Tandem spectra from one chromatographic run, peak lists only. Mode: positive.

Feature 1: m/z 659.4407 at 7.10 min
<mz>109.066</mz><i>9</i> <mz>122.070</mz><i>11</i> <mz>125.097</mz><i>10</i> <mz>131.081</mz><i>10</i> <mz>139.072</mz><i>11</i> <mz>164.104</mz><i>10</i> <mz>211.098</mz><i>9</i> <mz>254.115</mz><i>9</i> <mz>254.195</mz><i>10</i> <mz>292.135</mz><i>10</i> <mz>327.179</mz><i>11</i> <mz>372.231</mz><i>9</i> <mz>416.655</mz><i>9</i> <mz>428.874</mz><i>11</i> <mz>447.252</mz><i>9</i> <mz>541.314</mz><i>9</i> <mz>561.197</mz><i>10</i> <mz>568.747</mz><i>9</i> <mz>575.187</mz><i>10</i> <mz>594.909</mz><i>9</i> <mz>612.385</mz><i>11</i> <mz>659.450</mz><i>100</i>

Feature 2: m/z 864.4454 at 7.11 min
<mz>180.050</mz><i>1</i> <mz>231.062</mz><i>1</i> <mz>310.152</mz><i>1</i> <mz>385.210</mz><i>6</i> <mz>435.128</mz><i>1</i> <mz>448.217</mz><i>1</i> <mz>448.721</mz><i>2</i> <mz>498.296</mz><i>4</i> <mz>617.292</mz><i>2</i> <mz>619.666</mz><i>1</i> <mz>646.348</mz><i>1</i> <mz>708.347</mz><i>1</i> <mz>742.336</mz><i>5</i> <mz>743.338</mz><i>2</i> <mz>860.462</mz><i>3</i> <mz>861.235</mz><i>2</i> <mz>861.469</mz><i>5</i> <mz>861.549</mz><i>2</i> <mz>861.731</mz><i>1</i> <mz>862.311</mz><i>1</i> <mz>862.464</mz><i>5</i> <mz>864.450</mz><i>100</i>

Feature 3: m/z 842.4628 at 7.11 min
<mz>124.117</mz><i>13</i> <mz>147.118</mz><i>19</i> <mz>292.131</mz><i>26</i> <mz>310.190</mz><i>13</i> <mz>371.166</mz><i>26</i> <mz>389.172</mz><i>33</i> <mz>395.160</mz><i>19</i> <mz>395.230</mz><i>19</i> <mz>417.222</mz><i>25</i> <mz>703.400</mz><i>17</i> <mz>704.398</mz><i>18</i> <mz>721.412</mz><i>45</i> <mz>723.393</mz><i>15</i> <mz>765.402</mz><i>44</i> <mz>783.327</mz><i>100</i> <mz>784.331</mz><i>28</i> <mz>785.324</mz><i>67</i> <mz>786.324</mz><i>21</i> <mz>801.347</mz><i>15</i> <mz>814.484</mz><i>20</i> <mz>815.483</mz><i>14</i> <mz>842.466</mz><i>83</i>

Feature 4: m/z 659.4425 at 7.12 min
<mz>164.107</mz><i>10</i> <mz>183.163</mz><i>8</i> <mz>187.076</mz><i>7</i> <mz>190.123</mz><i>8</i> <mz>196.178</mz><i>8</i> <mz>242.078</mz><i>7</i> <mz>244.142</mz><i>11</i> <mz>365.302</mz><i>7</i> <mz>384.296</mz><i>8</i> <mz>386.265</mz><i>8</i> <mz>400.137</mz><i>10</i> <mz>405.277</mz><i>8</i> <mz>411.119</mz><i>8</i> <mz>422.117</mz><i>13</i> <mz>447.710</mz><i>7</i> <mz>447.740</mz><i>7</i> <mz>507.348</mz><i>8</i> <mz>546.256</mz><i>9</i> <mz>577.140</mz><i>9</i> <mz>580.804</mz><i>8</i> <mz>615.901</mz><i>9</i> <mz>659.449</mz><i>100</i>

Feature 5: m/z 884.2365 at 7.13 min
<mz>135.060</mz><i>6</i> <mz>211.109</mz><i>7</i> <mz>269.102</mz><i>6</i> <mz>386.214</mz><i>6</i> <mz>452.202</mz><i>6</i> <mz>597.377</mz><i>6</i> <mz>634.137</mz><i>6</i> <mz>750.490</mz><i>6</i> <mz>758.347</mz><i>7</i> <mz>789.246</mz><i>10</i> <mz>808.926</mz><i>6</i> <mz>821.895</mz><i>7</i> <mz>843.870</mz><i>6</i> <mz>846.285</mz><i>13</i> <mz>850.300</mz><i>8</i> <mz>879.465</mz><i>22</i> <mz>880.469</mz><i>100</i> <mz>881.276</mz><i>6</i> <mz>881.476</mz><i>36</i> <mz>882.248</mz><i>7</i> <mz>882.470</mz><i>9</i> <mz>884.244</mz><i>6</i>

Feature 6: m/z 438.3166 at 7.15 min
<mz>91.059</mz><i>82</i> <mz>131.048</mz><i>100</i> <mz>134.102</mz><i>83</i> <mz>135.046</mz><i>62</i> <mz>137.059</mz><i>60</i> <mz>138.055</mz><i>63</i> <mz>147.087</mz><i>68</i> <mz>155.098</mz><i>74</i> <mz>159.117</mz><i>62</i> <mz>179.073</mz><i>64</i> <mz>184.997</mz><i>77</i> <mz>222.084</mz><i>63</i> <mz>226.112</mz><i>68</i> <mz>288.101</mz><i>64</i> <mz>327.896</mz><i>62</i> <mz>332.122</mz><i>64</i> <mz>386.136</mz><i>73</i> <mz>407.243</mz><i>67</i> <mz>409.133</mz><i>69</i> <mz>421.025</mz><i>62</i> <mz>423.663</mz><i>68</i> <mz>438.319</mz><i>74</i>

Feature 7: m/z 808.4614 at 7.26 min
<mz>121.065</mz><i>10</i> <mz>200.143</mz><i>9</i> <mz>251.199</mz><i>6</i> <mz>258.218</mz><i>6</i> <mz>314.215</mz><i>6</i> <mz>318.187</mz><i>30</i> <mz>319.182</mz><i>8</i> <mz>383.318</mz><i>7</i> <mz>440.710</mz><i>6</i> <mz>441.211</mz><i>10</i> <mz>467.274</mz><i>45</i> <mz>468.278</mz><i>14</i> <mz>495.265</mz><i>79</i> <mz>496.273</mz><i>28</i> <mz>532.336</mz><i>8</i> <mz>536.325</mz><i>6</i> <mz>580.320</mz><i>28</i> <mz>581.317</mz><i>12</i> <mz>582.316</mz><i>9</i> <mz>648.401</mz><i>7</i> <mz>671.216</mz><i>6</i> <mz>808.468</mz><i>100</i>

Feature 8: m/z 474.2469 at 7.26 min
<mz>136.049</mz><i>4</i> <mz>169.106</mz><i>4</i> <mz>172.108</mz><i>4</i> <mz>201.112</mz><i>4</i> <mz>237.063</mz><i>5</i> <mz>328.203</mz><i>5</i> <mz>332.663</mz><i>4</i> <mz>372.654</mz><i>5</i> <mz>391.112</mz><i>4</i> <mz>393.686</mz><i>4</i> <mz>402.300</mz><i>11</i> <mz>438.273</mz><i>100</i> <mz>439.277</mz><i>21</i> <mz>440.273</mz><i>23</i> <mz>440.693</mz><i>6</i> <mz>441.209</mz><i>4</i> <mz>441.272</mz><i>5</i> <mz>441.723</mz><i>4</i> <mz>444.730</mz><i>4</i> <mz>451.217</mz><i>4</i> <mz>451.691</mz><i>4</i> <mz>474.250</mz><i>18</i>

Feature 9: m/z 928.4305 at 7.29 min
<mz>214.055</mz><i>8</i> <mz>410.167</mz><i>9</i> <mz>436.213</mz><i>100</i> <mz>437.210</mz><i>25</i> <mz>438.271</mz><i>14</i> <mz>441.724</mz><i>12</i> <mz>442.234</mz><i>10</i> <mz>454.222</mz><i>78</i> <mz>455.220</mz><i>9</i> <mz>516.272</mz><i>13</i> <mz>703.292</mz><i>8</i> <mz>742.354</mz><i>10</i> <mz>812.009</mz><i>8</i> <mz>832.893</mz><i>8</i> <mz>864.461</mz><i>10</i> <mz>866.463</mz><i>55</i> <mz>867.460</mz><i>14</i> <mz>868.473</mz><i>9</i> <mz>882.434</mz><i>37</i> <mz>883.432</mz><i>16</i> <mz>888.435</mz><i>11</i> <mz>928.438</mz><i>36</i>

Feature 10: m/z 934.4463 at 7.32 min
<mz>140.107</mz><i>6</i> <mz>146.116</mz><i>5</i> <mz>164.104</mz><i>8</i> <mz>201.157</mz><i>5</i> <mz>214.052</mz><i>5</i> <mz>250.212</mz><i>6</i> <mz>437.213</mz><i>5</i> <mz>438.213</mz><i>5</i> <mz>442.231</mz><i>16</i> <mz>454.228</mz><i>6</i> <mz>455.236</mz><i>5</i> <mz>555.107</mz><i>7</i> <mz>766.263</mz><i>5</i> <mz>824.722</mz><i>5</i> <mz>864.459</mz><i>7</i> <mz>866.470</mz><i>100</i> <mz>867.468</mz><i>46</i> <mz>868.467</mz><i>21</i> <mz>869.491</mz><i>6</i> <mz>888.457</mz><i>11</i> <mz>932.479</mz><i>5</i> <mz>932.524</mz><i>6</i>

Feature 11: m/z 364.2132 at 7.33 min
<mz>123.114</mz><i>10</i> <mz>133.099</mz><i>16</i> <mz>147.087</mz><i>10</i> <mz>147.123</mz><i>12</i> <mz>148.078</mz><i>8</i> <mz>168.139</mz><i>8</i> <mz>199.122</mz><i>8</i> <mz>241.160</mz><i>8</i> <mz>259.801</mz><i>11</i> <mz>279.186</mz><i>10</i> <mz>286.061</mz><i>11</i> <mz>286.312</mz><i>11</i> <mz>297.197</mz><i>13</i> <mz>300.219</mz><i>9</i> <mz>303.150</mz><i>9</i> <mz>328.241</mz><i>100</i> <mz>329.246</mz><i>27</i> <mz>330.239</mz><i>38</i> <mz>338.907</mz><i>11</i> <mz>361.232</mz><i>12</i> <mz>362.686</mz><i>9</i> <mz>364.216</mz><i>93</i>

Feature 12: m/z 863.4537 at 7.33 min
<mz>160.126</mz><i>18</i> <mz>294.224</mz><i>18</i> <mz>387.222</mz><i>23</i> <mz>410.224</mz><i>17</i> <mz>441.718</mz><i>100</i> <mz>442.223</mz><i>59</i> <mz>459.063</mz><i>19</i> <mz>482.300</mz><i>17</i> <mz>500.303</mz><i>24</i> <mz>576.859</mz><i>17</i> <mz>618.295</mz><i>18</i> <mz>634.789</mz><i>17</i> <mz>685.337</mz><i>24</i> <mz>726.348</mz><i>29</i> <mz>742.349</mz><i>35</i> <mz>743.351</mz><i>41</i> <mz>753.370</mz><i>19</i> <mz>761.400</mz><i>19</i> <mz>793.704</mz><i>16</i> <mz>799.343</mz><i>17</i> <mz>809.454</mz><i>16</i> <mz>863.452</mz><i>48</i>

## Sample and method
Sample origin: Cyanobacteria
Instrument: maXis
Preparation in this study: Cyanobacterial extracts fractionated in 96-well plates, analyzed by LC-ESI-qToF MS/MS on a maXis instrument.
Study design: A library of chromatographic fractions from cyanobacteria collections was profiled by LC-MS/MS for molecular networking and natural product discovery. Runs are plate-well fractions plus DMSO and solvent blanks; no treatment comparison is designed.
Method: LC-ESI-qToF MS/MS, maXis
Dataset: Cyanobacteria
Accession: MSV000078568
